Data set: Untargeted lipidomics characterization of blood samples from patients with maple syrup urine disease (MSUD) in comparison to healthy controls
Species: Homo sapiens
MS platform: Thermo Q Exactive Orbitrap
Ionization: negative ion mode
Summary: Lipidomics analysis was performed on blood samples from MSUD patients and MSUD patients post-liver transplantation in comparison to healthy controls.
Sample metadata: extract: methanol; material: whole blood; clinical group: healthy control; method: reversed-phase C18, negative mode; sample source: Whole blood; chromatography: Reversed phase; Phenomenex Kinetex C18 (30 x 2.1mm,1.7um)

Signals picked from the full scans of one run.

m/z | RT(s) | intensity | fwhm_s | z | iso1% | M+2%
298.247 | 268 | 1.6e4 | 15 | - | - | -
495.442 | 269 | 1.6e4 | 7 | - | - | -
200.092 | 269 | 1.8e4 | 27 | - | - | -
695.414 | 270 | 2.1e4 | 17 | - | - | -
623.345 | 270 | 1.9e4 | 6 | - | - | -
709.429 | 270 | 1.8e4 | 5 | - | - | -
599.380 | 270 | 1.7e4 | 2 | - | - | -
255.247 | 271 | 3.1e4 | 15 | - | - | -
283.281 | 271 | 1.9e4 | 7 | - | - | -
329.124 | 271 | 1.6e4 | 3 | - | - | -
339.217 | 271 | 1.6e4 | 5 | - | - | -
131.034 | 271 | 1.6e4 | 8 | - | - | -
363.252 | 271 | 1.8e4 | 14 | - | - | -
519.150 | 271 | 1.7e4 | 14 | - | - | -
325.311 | 271 | 1.7e4 | 12 | - | - | -
645.327 | 272 | 1.8e4 | 10 | - | - | -
403.000 | 272 | 8.4e4 | 32 | - | - | -
485.004 | 272 | 7.3e4 | 29 | - | - | -
320.997 | 272 | 5.8e4 | 12 | - | - | -
582.980 | 272 | 3.9e4 | 18 | - | - | -
500.978 | 272 | 3.8e4 | 12 | - | - | -
411.166 | 272 | 3.3e4 | 43 | - | - | -
197.081 | 272 | 2.6e4 | 36 | - | - | -
384.079 | 272 | 2.6e4 | 30 | - | - | -
341.223 | 272 | 2.5e4 | 20 | - | - | -
422.206 | 272 | 2.0e4 | 17 | - | - | -
275.114 | 272 | 1.8e4 | 18 | - | - | -
613.397 | 272 | 1.8e4 | 2 | - | - | -
343.140 | 272 | 1.8e4 | 9 | - | - | -
297.171 | 272 | 1.7e4 | 11 | - | - | -
217.071 | 272 | 1.7e4 | 5 | - | - | -
143.867 | 272 | 1.7e4 | 11 | - | - | -
440.152 | 272 | 1.4e4 | 6 | - | - | -
270.216 | 272 | 1.4e4 | 3 | - | - | -
168.988 | 273 | 8.0e4 | 79 | - | - | -
247.119 | 273 | 1.8e4 | 32 | - | - | -
343.176 | 273 | 1.8e4 | 7 | - | - | -
381.246 | 273 | 1.6e4 | 6 | - | - | -
299.099 | 273 | 1.5e4 | 17 | - | - | -
148.951 | 273 | 1.5e4 | 2 | - | - | -
138.018 | 273 | 1.3e4 | 5 | - | - | -
382.131 | 273 | 4.0e4 | 44 | - | - | -
179.074 | 273 | 2.0e4 | 16 | - | - | -
614.563 | 273 | 1.8e4 | 11 | - | - | -
193.854 | 273 | 1.7e4 | 10 | - | - | -
139.075 | 273 | 1.5e4 | 4 | - | - | -
198.113 | 273 | 1.8e4 | 9 | - | - | -
269.103 | 273 | 1.6e4 | 6 | - | - | -
161.081 | 273 | 1.4e4 | 4 | - | - | -
315.254 | 274 | 1.9e4 | 31 | - | - | -
271.155 | 274 | 1.7e4 | 17 | - | - | -
846.680 | 274 | 1.6e4 | 4 | - | - | -
397.149 | 274 | 2.2e4 | 21 | - | - | -
717.614 | 274 | 1.6e4 | 6 | - | - | -
355.112 | 275 | 3.7e4 | 44 | - | - | -
359.057 | 275 | 3.3e4 | 49 | - | - | -
248.080 | 275 | 2.0e4 | 5 | - | - | -
773.634 | 275 | 1.9e4 | 5 | - | - | -
283.155 | 275 | 1.5e4 | 10 | - | - | -
876.682 | 276 | 1.7e4 | 7 | - | - | -
224.028 | 276 | 1.9e4 | 34 | - | - | -
130.058 | 276 | 1.8e4 | 9 | - | - | -
203.056 | 276 | 1.5e4 | 4 | - | - | -
239.159 | 277 | 1.8e4 | 13 | - | - | -
512.362 | 277 | 1.7e4 | 7 | - | - | -
231.124 | 277 | 1.6e4 | 12 | - | - | -
155.107 | 277 | 1.4e4 | 4 | - | - | -
396.146 | 277 | 1.3e5 | 44 | - | - | -
243.899 | 277 | 1.3e5 | 44 | - | - | -
407.187 | 277 | 1.1e5 | 39 | - | - | -
424.178 | 277 | 7.7e4 | 44 | - | - | -
421.203 | 277 | 7.1e4 | 33 | - | - | -
397.160 | 277 | 6.3e4 | 45 | - | - | -
299.187 | 277 | 2.3e4 | 13 | - | - | -
811.532 | 277 | 1.8e4 | 6 | - | - | -
435.203 | 277 | 1.6e4 | 5 | - | - | -
357.109 | 277 | 1.4e4 | 11 | - | - | -
371.124 | 278 | 4.4e4 | 45 | - | - | -
379.156 | 278 | 4.2e4 | 34 | - | - | -
381.104 | 278 | 3.8e4 | 39 | - | - | -
295.207 | 278 | 2.1e4 | 15 | - | - | -
571.349 | 278 | 1.4e4 | 5 | - | - | -
606.449 | 278 | 1.3e4 | 3 | - | - | -
410.162 | 278 | 1.2e5 | 44 | - | - | -
551.033 | 278 | 4.2e4 | 31 | - | - | -
664.984 | 278 | 2.8e4 | 31 | - | - | -
261.062 | 278 | 1.8e4 | 10 | - | - | -
1305.953 | 278 | 1.8e4 | 10 | - | - | -
275.150 | 278 | 1.7e4 | 17 | - | - | -
195.150 | 278 | 1.6e4 | 13 | - | - | -
309.280 | 278 | 1.6e4 | 5 | - | - | -
238.074 | 278 | 1.5e4 | 3 | - | - | -
549.424 | 278 | 1.4e4 | 4 | - | - | -
495.304 | 279 | 2.7e4 | 46 | - | - | -
313.192 | 279 | 2.6e4 | 20 | - | - | -
399.155 | 279 | 2.5e4 | 44 | - | - | -
423.162 | 279 | 2.0e4 | 31 | - | - | -
303.109 | 279 | 1.8e4 | 19 | - | - | -
398.162 | 279 | 1.5e4 | 7 | - | - | -
172.141 | 279 | 1.5e4 | 7 | - | - | -
483.152 | 279 | 1.9e4 | 16 | - | - | -
253.145 | 279 | 1.8e4 | 11 | - | - | -
437.177 | 279 | 1.7e4 | 5 | - | - | -
357.156 | 279 | 1.6e4 | 3 | - | - | -
369.128 | 280 | 1.2e5 | 46 | - | - | -
383.144 | 280 | 1.0e5 | 45 | 1 | 21 | 39
347.135 | 280 | 2.2e4 | 8 | - | - | -
704.569 | 280 | 2.0e4 | 8 | - | - | -
613.396 | 280 | 1.8e4 | 4 | - | - | -
299.223 | 280 | 1.8e4 | 9 | - | - | -
169.050 | 280 | 1.8e4 | 8 | - | - | -
428.874 | 280 | 1.8e4 | 5 | - | - | -
245.067 | 280 | 1.6e4 | 3 | - | - | -
315.109 | 280 | 1.5e4 | 3 | - | - | -
358.063 | 280 | 1.5e4 | 5 | - | - | -
742.541 | 280 | 1.7e4 | 4 | - | - | -
468.289 | 280 | 1.4e4 | 4 | - | - | -
269.139 | 280 | 1.4e4 | 3 | - | - | -
393.172 | 281 | 1.1e5 | 48 | 1 | 27 | -
338.240 | 281 | 2.5e4 | 30 | - | - | -
161.913 | 281 | 1.6e4 | 2 | - | - | -
283.119 | 281 | 1.3e4 | 8 | - | - | -
321.083 | 281 | 2.0e5 | 44 | 1 | 14 | -
357.060 | 281 | 9.9e4 | 51 | - | - | -
128.034 | 281 | 2.0e4 | 30 | - | - | -
404.105 | 281 | 1.8e4 | 3 | - | - | -
237.950 | 281 | 1.7e4 | 11 | - | - | -
168.033 | 281 | 1.6e4 | 5 | - | - | -
239.202 | 281 | 1.4e4 | 3 | - | - | -
595.543 | 281 | 2.2e4 | 27 | - | - | -
286.969 | 281 | 2.1e4 | 13 | - | - | -
219.977 | 282 | 3.0e4 | 14 | - | - | -
190.859 | 282 | 1.6e4 | 3 | - | - | -
341.109 | 282 | 8.5e4 | 7 | 1 | 15 | -
192.958 | 282 | 7.9e4 | 4 | - | - | -
146.965 | 283 | 1.6e5 | 6 | - | - | -
194.955 | 283 | 2.9e4 | 5 | - | - | -
401.130 | 283 | 2.8e4 | 7 | - | - | -
341.174 | 283 | 2.7e4 | 15 | - | - | -
178.978 | 283 | 2.7e4 | 5 | - | - | -
271.941 | 283 | 2.2e4 | 4 | - | - | -
359.015 | 283 | 1.8e4 | 2 | - | - | -
171.014 | 283 | 1.7e4 | 3 | - | - | -
191.983 | 283 | 1.6e4 | 4 | - | - | -
317.977 | 283 | 3.6e4 | 4 | - | - | -
220.996 | 283 | 2.9e4 | 5 | - | - | -
202.987 | 283 | 2.7e4 | 5 | - | - | -
204.000 | 283 | 2.2e4 | 33 | - | - | -
258.985 | 283 | 1.9e4 | 3 | - | - | -
403.086 | 283 | 1.9e4 | 4 | - | - | -
240.969 | 283 | 1.7e4 | 9 | - | - | -
489.191 | 283 | 1.7e4 | 3 | - | - | -
247.014 | 283 | 1.6e4 | 3 | - | - | -
376.988 | 283 | 1.3e4 | 2 | - | - | -
253.107 | 283 | 1.3e4 | 4 | - | - | -
215.033 | 283 | 1.2e4 | 2 | - | - | -
185.043 | 283 | 1.1e4 | 3 | - | - | -
283.029 | 284 | 1.3e5 | 3 | 1 | 16 | 18
299.007 | 284 | 1.0e5 | 4 | - | - | -
236.992 | 284 | 8.7e4 | 4 | 1 | 15 | 17
316.979 | 284 | 8.7e4 | 4 | - | - | -
238.969 | 284 | 5.9e4 | 5 | - | - | -
381.010 | 284 | 4.6e4 | 3 | - | - | -
365.032 | 284 | 4.3e4 | 3 | - | - | -
318.974 | 284 | 3.1e4 | 3 | - | - | -
174.001 | 284 | 2.7e4 | 5 | - | - | -
211.058 | 284 | 2.6e4 | 9 | - | - | -
419.240 | 284 | 1.9e4 | 4 | - | - | -
187.009 | 284 | 1.9e4 | 4 | - | - | -
400.998 | 284 | 1.9e4 | 2 | - | - | -
157.035 | 284 | 1.8e4 | 4 | - | - | -
299.044 | 284 | 1.5e4 | 3 | - | - | -
313.115 | 284 | 9.5e3 | 3 | - | - | -
503.208 | 284 | 9.2e3 | 2 | - | - | -
143.990 | 284 | 7.5e4 | 4 | - | - | -
398.982 | 284 | 5.8e4 | 3 | - | - | -
280.979 | 284 | 3.7e4 | 3 | - | - | -
325.017 | 284 | 3.2e4 | 2 | - | - | -
362.982 | 284 | 3.2e4 | 3 | - | - | -
160.973 | 284 | 3.0e4 | 8 | - | - | -
480.986 | 284 | 3.0e4 | 2 | - | - | -
198.975 | 284 | 2.2e4 | 3 | - | - | -
463.013 | 284 | 2.1e4 | 4 | - | - | -
447.035 | 284 | 2.1e4 | 2 | - | - | -
407.021 | 284 | 2.0e4 | 2 | - | - | -
320.972 | 284 | 1.9e4 | 2 | - | - | -
400.978 | 284 | 1.9e4 | 2 | - | - | -
444.985 | 284 | 1.5e4 | 2 | - | - | -
373.011 | 284 | 1.5e4 | 2 | - | - | -
175.060 | 284 | 1.5e4 | 11 | - | - | -
378.956 | 284 | 1.4e4 | 2 | - | - | -
209.004 | 284 | 1.4e4 | 2 | - | - | -
167.032 | 284 | 1.4e4 | 2 | - | - | -
190.985 | 284 | 1.1e4 | 2 | - | - | -
460.960 | 284 | 9.7e3 | 2 | - | - | -
371.138 | 284 | 8.7e3 | 3 | - | - | -
387.027 | 285 | 1.7e5 | 4 | - | - | -
159.975 | 285 | 1.1e5 | 71 | - | - | -
171.027 | 285 | 8.0e4 | 4 | - | - | -
305.060 | 285 | 5.4e4 | 2 | - | - | -
345.016 | 285 | 4.9e4 | 2 | - | - | -
137.026 | 285 | 4.8e4 | 4 | - | - | -
348.001 | 285 | 3.7e4 | 6 | - | - | -
263.013 | 285 | 3.4e4 | 2 | - | - | -
127.000 | 285 | 3.0e4 | 3 | - | - | -
154.946 | 285 | 2.8e4 | 3 | - | - | -
172.957 | 285 | 2.8e4 | 3 | - | - | -
306.077 | 285 | 2.5e4 | 2 | - | - | -
176.983 | 285 | 2.5e4 | 3 | - | - | -
260.874 | 285 | 2.3e4 | 2 | - | - | -
387.063 | 285 | 2.2e4 | 2 | - | - | -
291.008 | 285 | 2.0e4 | 2 | - | - | -
427.019 | 285 | 2.0e4 | 2 | - | - | -
215.005 | 285 | 1.8e4 | 3 | - | - | -
321.034 | 285 | 1.8e4 | 2 | - | - | -
369.983 | 285 | 1.7e4 | 2 | - | - | -
144.027 | 285 | 1.6e4 | 4 | - | - | -
227.054 | 285 | 1.2e4 | 2 | - | - | -
344.959 | 285 | 1.0e4 | 14 | - | - | -
157.993 | 285 | 9.5e3 | 11 | - | - | -
329.289 | 285 | 2.2e5 | 6 | - | - | -
200.945 | 285 | 1.0e5 | 2 | - | - | -
282.948 | 285 | 5.4e4 | 2 | - | - | -
238.892 | 285 | 3.2e4 | 4 | - | - | -
178.962 | 285 | 2.7e4 | 2 | - | - | -
364.952 | 285 | 2.1e4 | 2 | - | - | -
298.923 | 285 | 1.8e4 | 4 | - | - | -
247.083 | 285 | 1.8e4 | 8 | - | - | -
778.576 | 285 | 1.3e4 | 8 | - | - | -
161.099 | 286 | 6.9e4 | 5 | - | - | -
203.092 | 286 | 4.9e4 | 8 | - | - | -
189.076 | 286 | 1.9e4 | 31 | - | - | -
203.056 | 286 | 1.9e4 | 10 | - | - | -
161.081 | 286 | 1.7e4 | 8 | - | - | -
461.116 | 286 | 1.3e4 | 7 | - | - | -
205.071 | 286 | 1.3e4 | 4 | - | - | -
271.192 | 286 | 1.2e4 | 6 | - | - | -
215.056 | 286 | 1.2e4 | 5 | - | - | -
189.040 | 286 | 1.2e4 | 7 | - | - | -
245.067 | 286 | 1.1e4 | 6 | - | - | -
166.050 | 286 | 7.7e3 | 8 | - | - | -
299.187 | 286 | 7.5e3 | 3 | - | - | -
165.018 | 287 | 4.8e4 | 7 | - | - | -
129.018 | 287 | 3.5e4 | 5 | - | - | -
131.034 | 287 | 2.8e4 | 12 | - | - | -
196.901 | 287 | 2.6e4 | 4 | - | - | -
217.071 | 287 | 1.7e4 | 8 | - | - | -
1366.142 | 287 | 1.7e4 | 3 | - | - | -
137.023 | 287 | 1.2e4 | 9 | - | - | -
142.943 | 287 | 1.1e4 | 5 | - | - | -
745.559 | 287 | 1.0e4 | 4 | - | - | -
722.514 | 287 | 9.5e3 | 4 | - | - | -
261.135 | 287 | 9.2e3 | 2 | - | - | -
633.036 | 287 | 1.1e4 | 4 | - | - | -
748.529 | 287 | 9.9e3 | 3 | - | - | -
313.239 | 287 | 9.9e3 | 11 | - | - | -
255.160 | 287 | 9.7e3 | 10 | - | - | -
241.057 | 287 | 8.7e3 | 11 | - | - | -
177.076 | 287 | 8.1e3 | 2 | - | - | -
845.610 | 287 | 7.0e3 | 3 | - | - | -
482.255 | 288 | 9.9e4 | 5 | 2 | 54 | -
522.238 | 288 | 4.4e4 | 6 | 2 | 54 | -
198.897 | 288 | 3.6e4 | 4 | - | - | -
276.875 | 288 | 3.3e4 | 3 | - | - | -
471.262 | 288 | 2.8e4 | 4 | 2 | 34 | -
965.517 | 288 | 2.6e4 | 5 | - | - | -
139.022 | 288 | 1.9e4 | 5 | - | - | -
1398.892 | 288 | 1.6e4 | 6 | 1 | 47 | -
200.892 | 288 | 1.6e4 | 4 | - | - | -
742.540 | 288 | 1.4e4 | 6 | - | - | -
717.528 | 288 | 1.3e4 | 7 | - | - | -
141.089 | 288 | 9.8e3 | 13 | - | - | -
456.239 | 288 | 9.7e3 | 3 | - | - | -
738.509 | 288 | 9.2e3 | 3 | - | - | -
468.239 | 288 | 8.7e3 | 4 | - | - | -
714.509 | 288 | 8.6e3 | 3 | - | - | -
594.124 | 288 | 8.1e3 | 7 | - | - | -
776.561 | 288 | 7.7e3 | 3 | - | - | -
255.247 | 288 | 1.9e4 | 4 | - | - | -
141.021 | 288 | 1.4e4 | 5 | - | - | -
248.080 | 288 | 1.3e4 | 5 | - | - | -
740.524 | 288 | 1.3e4 | 4 | - | - | -
840.572 | 288 | 1.1e4 | 5 | - | - | -
496.270 | 288 | 1.1e4 | 3 | - | - | -
481.247 | 288 | 9.8e3 | 2 | - | - | -
508.222 | 288 | 9.6e3 | 3 | - | - | -
255.251 | 288 | 7.6e3 | 8 | - | - | -
380.257 | 288 | 7.3e3 | 5 | - | - | -
1279.996 | 288 | 7.2e3 | 3 | - | - | -
178.050 | 288 | 6.2e3 | 5 | - | - | -
470.255 | 288 | 2.0e4 | 4 | 2 | 63 | -
457.247 | 288 | 1.3e4 | 4 | - | - | -
510.238 | 288 | 1.3e4 | 5 | - | - | -
700.530 | 288 | 1.0e4 | 4 | - | - | -
699.497 | 288 | 1.0e4 | 6 | - | - | -
1395.871 | 288 | 9.5e3 | 4 | - | - | -
255.215 | 288 | 8.9e3 | 9 | - | - | -
243.196 | 288 | 6.7e3 | 7 | - | - | -
158.081 | 288 | 6.2e3 | 4 | - | - | -
885.551 | 289 | 1.9e4 | 5 | - | - | -
329.021 | 289 | 1.6e4 | 9 | - | - | -
262.992 | 289 | 1.1e4 | 9 | - | - | -
813.978 | 289 | 8.7e3 | 3 | - | - | -
283.280 | 289 | 8.6e3 | 6 | - | - | -
282.245 | 289 | 8.5e3 | 12 | - | - | -
283.228 | 289 | 8.3e3 | 10 | - | - | -
165.055 | 289 | 7.5e3 | 5 | - | - | -
234.158 | 289 | 6.4e3 | 8 | - | - | -
632.173 | 289 | 6.3e3 | 4 | - | - | -
329.058 | 289 | 6.0e3 | 2 | - | - | -
411.024 | 289 | 1.3e4 | 9 | - | - | -
191.055 | 289 | 9.0e3 | 8 | - | - | -
1369.857 | 289 | 7.7e3 | 2 | - | - | -
279.217 | 289 | 7.5e3 | 9 | - | - | -
762.531 | 290 | 2.3e4 | 5 | - | - | -
1397.888 | 290 | 1.7e4 | 8 | - | - | -
808.514 | 290 | 1.2e4 | 5 | - | - | -
283.248 | 290 | 1.1e4 | 11 | - | - | -
281.232 | 290 | 6.0e3 | 4 | - | - | -
492.991 | 290 | 5.5e3 | 4 | - | - | -
810.530 | 290 | 2.0e5 | 7 | 1 | 50 | 19
788.546 | 290 | 1.2e5 | 5 | 1 | 44 | 12
838.561 | 290 | 3.5e4 | 5 | 1 | 58 | -
673.482 | 290 | 1.5e4 | 8 | - | - | -
886.554 | 290 | 1.0e4 | 4 | - | - | -
832.512 | 290 | 9.0e3 | 7 | 1 | 80 | -
270.979 | 290 | 8.8e3 | 8 | - | - | -
251.202 | 290 | 8.5e3 | 9 | - | - | -
760.514 | 290 | 8.4e3 | 5 | - | - | -
368.920 | 290 | 7.7e3 | 7 | - | - | -
319.228 | 290 | 7.3e3 | 10 | - | - | -
836.545 | 290 | 3.3e4 | 6 | 1 | 59 | -
247.018 | 290 | 2.7e4 | 10 | - | - | -
834.530 | 290 | 2.6e4 | 6 | 1 | 63 | -
247.054 | 290 | 1.1e4 | 7 | - | - | -
315.254 | 290 | 9.5e3 | 12 | - | - | -
701.513 | 290 | 9.0e3 | 7 | - | - | -
438.295 | 290 | 6.7e3 | 3 | - | - | -
232.061 | 290 | 5.1e3 | 5 | - | - | -
786.530 | 291 | 2.9e4 | 6 | 1 | 39 | -
763.534 | 291 | 1.1e4 | 4 | - | - | -
344.995 | 291 | 8.6e3 | 5 | - | - | -
223.056 | 291 | 5.4e3 | 4 | - | - | -
141.021 | 291 | 1.0e4 | 5 | - | - | -
286.916 | 291 | 9.9e3 | 9 | - | - | -
744.141 | 291 | 9.1e3 | 9 | - | - | -
142.055 | 291 | 7.2e3 | 5 | - | - | -
239.165 | 291 | 7.0e3 | 3 | - | - | -
463.012 | 291 | 4.9e3 | 3 | - | - | -
671.467 | 292 | 1.2e4 | 6 | - | - | -
278.221 | 292 | 1.1e4 | 12 | - | - | -
211.170 | 292 | 9.2e3 | 8 | - | - | -
376.907 | 292 | 9.1e3 | 9 | - | - | -
283.280 | 292 | 8.8e3 | 6 | - | - | -
152.034 | 292 | 7.0e3 | 7 | - | - | -
225.136 | 292 | 6.8e3 | 7 | - | - | -
144.074 | 292 | 6.5e3 | 8 | - | - | -
281.241 | 292 | 2.2e4 | 8 | - | - | -
858.514 | 292 | 1.0e4 | 6 | - | - | -
202.072 | 292 | 7.6e3 | 3 | - | - | -
186.157 | 292 | 6.9e3 | 9 | - | - | -
400.868 | 292 | 6.4e3 | 4 | - | - | -
368.956 | 292 | 6.3e3 | 5 | - | - | -
287.994 | 292 | 5.5e3 | 2 | - | - | -
348.044 | 293 | 6.1e3 | 3 | - | - | -
651.521 | 293 | 5.4e3 | 2 | - | - | -
153.055 | 293 | 5.1e3 | 3 | - | - | -
842.519 | 293 | 9.0e3 | 6 | - | - | -
524.299 | 293 | 7.5e3 | 5 | - | - | -
305.240 | 294 | 7.4e3 | 9 | - | - | -
310.935 | 294 | 7.0e3 | 7 | - | - | -
334.897 | 294 | 6.8e3 | 7 | - | - | -
257.212 | 294 | 5.6e3 | 5 | - | - | -
267.172 | 294 | 4.9e3 | 3 | - | - | -
201.859 | 294 | 7.6e3 | 7 | - | - | -
434.949 | 295 | 7.8e3 | 8 | - | - | -
217.071 | 295 | 4.9e3 | 3 | - | - | -
283.281 | 295 | 8.5e3 | 4 | - | - | -
279.249 | 295 | 6.3e3 | 5 | - | - | -
281.265 | 295 | 6.0e3 | 7 | - | - | -
253.145 | 296 | 5.8e3 | 3 | - | - | -
131.089 | 296 | 5.6e3 | 5 | - | - | -
207.102 | 296 | 5.0e3 | 3 | - | - | -
202.072 | 297 | 5.8e3 | 3 | - | - | -
229.181 | 298 | 6.0e3 | 3 | - | - | -
239.913 | 298 | 6.2e3 | 5 | - | - | -
